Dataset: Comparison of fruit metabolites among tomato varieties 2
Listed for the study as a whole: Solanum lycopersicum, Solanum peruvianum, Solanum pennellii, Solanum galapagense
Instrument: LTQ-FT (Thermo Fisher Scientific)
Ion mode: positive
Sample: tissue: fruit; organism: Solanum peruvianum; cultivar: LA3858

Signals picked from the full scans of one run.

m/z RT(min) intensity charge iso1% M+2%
610.273 14.94 2.3e4 - - -
308.000 14.94 1.1e4 - - -
541.280 14.94 1.1e4 - - -
610.294 14.94 7.8e3 - - -
812.418 14.97 1.0e4 - - -
142.097 15.00 3.6e4 - - -
376.042 15.00 1.9e4 - - -
309.191 15.03 6.2e4 - - -
631.198 15.03 6.0e4 - - -
195.088 15.03 1.8e4 - - -
648.170 15.06 4.9e4 1 25 -
648.158 15.09 5.9e3 - - -
236.184 15.12 4.2e4 - - -
573.239 15.12 2.7e4 - - -
551.351 15.12 1.1e4 - - -
207.159 15.15 1.4e4 - - -
252.217 15.15 1.3e4 - - -
1101.660 15.15 7.6e3 - - -
811.382 15.15 5.9e3 - - -
249.206 15.18 3.7e4 - - -
609.298 15.18 1.0e4 - - -
394.317 15.18 7.0e3 - - -
819.413 15.18 6.8e3 - - -
581.207 15.22 3.5e4 - - -
325.113 15.22 4.1e3 - - -
342.176 15.25 5.6e4 - - -
609.270 15.25 5.5e4 - - -
266.232 15.25 2.6e4 - - -
810.432 15.25 9.9e3 - - -
311.995 15.25 5.6e3 - - -
377.041 15.27 5.5e4 - - -
818.411 15.27 1.6e4 - - -
812.413 15.27 7.4e3 - - -
810.879 15.30 1.1e4 - - -
609.290 15.34 2.3e4 - - -
379.038 15.37 5.2e4 - - -
345.118 15.37 4.5e4 - - -
142.098 15.37 4.0e4 - - -
249.206 15.37 3.5e4 - - -
235.182 15.37 1.8e4 - - -
487.165 15.37 8.7e3 - - -
648.157 15.37 5.3e3 - - -
378.043 15.40 7.2e3 - - -
376.042 15.43 1.9e4 - - -
1139.651 15.43 7.6e3 - - -
612.207 15.43 7.2e3 - - -
811.383 15.43 5.9e3 - - -
236.114 15.46 7.4e3 - - -
342.155 15.49 7.7e4 - - -
488.169 15.49 4.9e4 - - -
611.286 15.49 2.4e4 - - -
660.170 15.49 1.6e4 - - -
1123.676 15.49 1.1e4 - - -
284.207 15.52 3.8e4 - - -
522.181 15.52 2.7e4 - - -
195.088 15.52 1.3e4 - - -
505.155 15.52 1.1e4 - - -
239.149 15.52 1.1e4 - - -
252.217 15.52 8.1e3 - - -
266.232 15.55 2.6e4 - - -
392.148 15.55 1.8e4 - - -
142.097 15.58 4.0e4 - - -
595.223 15.58 3.6e4 - - -
176.159 15.58 3.4e4 - - -
612.248 15.58 1.0e4 - - -
325.113 15.64 2.5e4 - - -
681.223 15.64 2.0e4 - - -
698.250 15.67 5.4e4 - - -
249.206 15.67 3.4e4 - - -
143.118 15.67 1.1e4 - - -
810.934 15.67 8.7e3 - - -
236.114 15.67 6.7e3 - - -
163.123 15.73 4.5e4 - - -
469.353 15.73 2.1e4 - - -
595.223 15.76 4.2e4 - - -
540.946 15.76 3.1e4 - - -
294.264 15.76 2.4e4 - - -
565.248 15.76 1.8e4 - - -
265.155 15.79 4.2e4 - - -
236.184 15.82 4.1e4 - - -
207.159 15.82 1.0e4 - - -
252.217 15.85 1.3e4 - - -
812.418 15.85 1.2e4 - - -
224.186 15.85 1.1e4 - - -
195.088 15.88 1.5e4 - - -
143.118 15.88 1.2e4 - - -
199.029 15.88 9.5e3 - - -
1026.127 15.91 5.3e4 - - -
1367.834 15.91 4.9e4 3 205 -
1368.441 15.91 2.3e4 - - -
1368.777 15.91 2.0e4 - - -
142.097 15.95 4.0e4 - - -
239.212 15.95 1.2e4 - - -
1495.766 15.95 1.0e4 - - -
378.044 15.95 7.1e3 - - -
379.038 15.98 5.3e4 - - -
325.113 15.98 2.8e4 - - -
294.264 15.98 2.3e4 - - -
345.118 16.01 7.4e4 - - -
457.155 16.01 6.8e4 - - -
